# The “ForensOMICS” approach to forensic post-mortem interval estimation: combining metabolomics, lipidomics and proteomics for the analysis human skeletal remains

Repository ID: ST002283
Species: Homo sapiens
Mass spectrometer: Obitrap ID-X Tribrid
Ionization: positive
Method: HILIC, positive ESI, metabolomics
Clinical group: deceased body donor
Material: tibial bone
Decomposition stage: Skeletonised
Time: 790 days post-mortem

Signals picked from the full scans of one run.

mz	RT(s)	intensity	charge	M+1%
313.2369	116	1.8e5	-	-
762.0482	116	1.8e5	-	-
520.0449	117	3.3e5	-	-
151.0962	117	3.3e5	-	-
695.9962	117	1.3e5	-	-
739.0178	117	2.7e5	2	100
658.9658	117	2.6e5	-	-
309.2265	117	2.6e5	-	-
632.4522	117	1.4e5	-	-
497.2171	117	1.3e5	-	-
291.1580	117	1.2e5	-	-
149.0230	118	2.2e5	-	-
528.3776	118	2.7e5	3	96
353.2299	118	2.7e5	-	-
351.2144	118	2.6e5	-	-
525.7113	118	2.4e5	-	-
513.3218	118	2.2e5	-	-
680.9797	118	2.1e5	-	-
441.3682	118	1.7e5	-	-
331.2471	118	1.1e5	-	-
275.2001	118	1.0e5	-	-
175.8757	118	7.9e4	-	-
697.4880	119	2.8e5	2	107
702.9908	119	1.9e5	-	-
542.7165	120	2.8e5	-	-
888.1104	120	2.5e5	-	-
968.1659	120	2.3e5	-	-
550.0642	120	1.6e5	-	-
558.0608	120	1.5e5	-	-
535.3346	120	1.3e5	-	-
720.0036	120	2.8e5	-	-
910.1227	120	2.7e5	-	-
650.4986	120	2.2e5	-	-
198.1850	120	1.6e5	-	-
227.1637	120	1.5e5	-	-
209.1532	120	1.3e5	-	-
652.1238	120	1.3e5	-	-
283.1073	120	9.3e4	-	-
114.0659	120	6.3e4	-	-
298.1756	121	1.5e5	-	-
